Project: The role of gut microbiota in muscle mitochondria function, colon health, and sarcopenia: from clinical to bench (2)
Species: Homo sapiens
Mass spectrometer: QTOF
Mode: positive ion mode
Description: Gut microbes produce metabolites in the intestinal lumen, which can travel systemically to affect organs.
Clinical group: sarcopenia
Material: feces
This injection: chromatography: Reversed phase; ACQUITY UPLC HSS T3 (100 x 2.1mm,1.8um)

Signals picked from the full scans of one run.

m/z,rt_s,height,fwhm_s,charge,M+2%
158.964,19,3.6e2,17,-,-
130.159,26,3.5e2,24,-,-
925.012,39,2.7e2,12,-,-
369.914,41,9.0e2,2,-,-
959.960,41,3.2e2,26,-,-
344.981,41,1.3e3,2,-,-
294.929,41,1.1e3,4,-,-
600.942,41,9.2e2,2,-,-
447.038,41,4.8e2,3,-,-
196.868,41,3.2e2,3,-,-
616.915,42,1.2e3,2,-,-
442.957,42,1.1e3,2,-,-
112.896,42,1.1e3,6,-,-
284.971,42,7.5e2,2,-,-
618.914,42,6.3e2,2,-,-
207.050,42,6.2e2,3,-,-
114.893,42,5.3e2,5,-,-
365.035,42,4.7e2,3,-,-
84.911,42,4.5e2,3,-,-
120.966,42,3.7e2,2,-,-
202.970,42,3.6e2,2,-,-
540.933,42,1.4e3,3,1,36
398.922,42,1.2e3,2,-,-
558.906,42,9.4e2,2,-,-
638.910,42,7.6e2,2,-,-
480.925,42,6.1e2,2,-,-
237.891,42,6.0e2,2,-,-
394.903,42,4.2e2,2,-,-
414.896,43,1.3e3,2,-,-
463.012,43,1.2e3,3,1,39
476.904,43,1.2e3,2,-,-
572.882,43,1.1e3,2,-,-
318.918,43,1.1e3,2,-,-
334.892,43,7.6e2,2,-,-
236.915,43,7.1e2,2,-,-
380.925,43,5.9e2,2,-,-
199.083,43,5.0e2,3,-,-
209.008,43,4.8e2,2,-,-
642.991,43,4.1e2,2,-,-
212.842,43,7.2e2,3,-,-
227.116,43,3.7e2,3,-,-
560.988,43,3.0e2,2,-,-
165.966,44,7.4e2,4,-,-
405.954,44,6.3e2,3,-,-
303.155,44,1.5e3,3,-,-
223.972,44,4.6e2,5,-,-
320.073,44,4.0e2,4,-,-
381.078,45,4.8e2,5,-,-
200.068,46,8.6e2,3,-,-
252.015,46,5.2e2,4,-,-
197.990,46,3.4e2,4,-,-
474.906,47,9.4e2,2,-,-
458.931,47,6.8e2,2,-,-
556.908,47,4.9e2,2,-,-
234.917,47,1.3e3,2,-,-
332.894,47,1.1e3,2,-,-
316.920,47,1.1e3,2,-,-
218.943,47,6.4e2,2,-,-
300.946,47,3.6e2,2,-,-
140.995,48,1.1e3,4,-,-
191.983,48,6.5e2,2,-,-
268.231,48,1.3e3,2,-,-
260.053,49,1.5e3,2,-,-
201.159,49,1.4e3,3,-,-
184.073,49,1.1e3,3,-,-
182.117,49,1.0e3,2,-,-
265.111,49,7.5e2,4,-,-
107.126,49,7.0e2,3,-,-
122.072,49,7.0e2,4,-,-
116.107,49,3.6e2,2,-,-
183.113,49,1.4e3,2,-,-
108.081,49,1.3e3,3,-,-
243.134,49,1.3e3,2,-,-
98.976,49,1.3e3,2,-,-
150.092,49,1.2e3,3,-,-
123.092,49,1.0e3,3,-,-
363.068,49,8.4e2,4,-,-
153.103,49,7.5e2,3,-,-
212.129,49,6.5e2,2,-,-
273.145,49,5.6e2,6,-,-
135.091,49,5.0e2,3,-,-
169.098,49,4.6e2,3,-,-
184.096,49,3.7e2,3,-,-
100.076,50,1.3e3,3,-,-
148.060,50,1.3e3,3,-,-
87.044,50,1.2e3,4,-,-
140.071,50,1.1e3,3,-,-
175.144,50,1.0e3,3,-,-
138.055,50,9.4e2,1,-,-
162.112,50,9.4e2,3,-,-
145.134,50,9.4e2,4,-,-
154.050,50,9.1e2,2,-,-
296.226,50,8.7e2,2,-,-
102.057,50,8.6e2,2,-,-
102.092,50,8.1e2,4,-,-
149.107,50,8.1e2,3,-,-
103.040,50,7.7e2,3,-,-
107.073,50,7.6e2,3,-,-
171.149,50,6.1e2,2,-,-
167.118,50,5.6e2,3,-,-
157.097,50,5.4e2,3,-,-
117.055,50,4.1e2,2,-,-
80.050,50,3.9e2,2,-,-
271.165,50,3.5e2,2,-,-
173.092,50,1.6e3,2,-,-
55.055,50,1.6e3,2,-,-
197.128,50,1.0e3,4,-,-
114.091,50,9.3e2,3,-,-
83.050,50,7.7e2,3,-,-
231.170,50,6.5e2,2,-,-
96.045,50,5.8e2,2,-,-
171.113,50,5.5e2,2,-,-
215.139,50,3.9e2,2,-,-
192.123,50,3.8e2,2,-,-
172.134,50,3.3e2,2,-,-
152.071,51,1.5e3,3,-,-
182.081,51,1.4e3,2,-,-
241.155,51,1.1e3,3,-,-
196.097,51,9.7e2,2,-,-
168.066,51,9.2e2,2,-,-
190.143,51,8.2e2,2,-,-
229.154,51,7.5e2,2,-,-
212.092,51,7.5e2,2,-,-
246.109,51,7.3e2,2,-,-
158.082,51,7.2e2,2,-,-
218.139,51,7.2e2,2,-,-
208.097,51,7.1e2,2,-,-
174.113,51,6.8e2,2,-,-
239.139,51,6.3e2,2,-,-
240.123,51,6.2e2,3,-,-
188.128,51,5.5e2,2,-,-
85.029,51,5.1e2,2,-,-
209.129,51,4.9e2,2,-,-
206.118,51,4.8e2,2,-,-
198.113,51,4.7e2,3,-,-
257.150,51,4.3e2,2,-,-
223.108,51,4.2e2,2,-,-
255.134,51,4.1e2,2,-,-
120.081,51,3.7e2,2,-,-
229.118,51,3.3e2,2,-,-
242.102,51,3.0e2,2,-,-
210.112,51,1.2e3,2,-,-
164.071,51,1.1e3,2,-,-
439.121,51,1.0e3,3,-,-
237.123,51,9.0e2,2,-,-
224.092,51,8.9e2,2,-,-
158.117,51,6.8e2,3,-,-
216.123,51,6.3e2,2,-,-
225.124,51,5.2e2,3,-,-
200.128,51,4.9e2,2,-,-
245.151,51,4.2e2,2,-,-
214.108,51,2.4e2,2,-,-
157.134,52,5.3e2,3,-,-
203.087,52,1.4e3,2,-,-
290.055,52,5.2e2,2,-,-
129.138,53,1.2e3,3,-,-
258.095,53,7.7e2,4,-,-
130.512,53,5.4e2,5,-,-
317.040,53,5.7e2,5,-,-
112.112,53,5.3e2,3,-,-
217.068,53,4.0e2,3,-,-
333.017,54,1.6e3,5,-,-
225.010,54,1.2e3,3,-,-
416.978,54,1.0e3,3,-,-
122.002,54,9.0e2,6,-,-
322.990,54,8.9e2,3,-,-
117.022,54,8.6e2,4,-,-
274.967,54,7.4e2,4,-,-
461.012,54,7.4e2,2,-,-
539.025,54,6.6e2,2,-,-
307.014,54,5.4e2,3,-,-
75.982,54,3.6e2,5,-,-
227.007,54,3.0e2,2,-,-
292.995,54,2.9e2,5,-,-
116.977,54,1.3e3,5,-,-
81.991,54,1.3e3,6,-,-
83.493,54,1.1e3,6,-,-
74.479,54,1.1e3,6,-,-
200.150,54,1.0e3,3,-,-
338.967,54,8.5e2,3,-,-
73.975,54,5.9e2,7,-,-
102.970,54,5.8e2,7,-,-
95.061,54,5.5e2,2,-,-
336.974,54,4.6e2,2,-,-
103.124,54,4.5e2,2,-,-
91.505,54,4.3e2,4,-,-
171.150,54,4.3e2,3,-,-
308.973,54,3.0e2,6,-,-
180.981,55,1.3e3,6,-,-
194.961,55,1.0e3,11,-,-
131.154,55,8.1e2,4,-,-
112.087,55,7.2e2,3,-,-
50.973,55,3.2e2,3,-,-
196.957,55,3.7e2,11,-,-
74.983,56,1.5e3,6,-,-
122.500,56,1.1e3,6,-,-
214.981,56,5.2e2,5,-,-
262.981,56,4.9e2,3,-,-
367.953,56,4.8e2,10,-,-
137.503,56,4.0e2,11,-,-
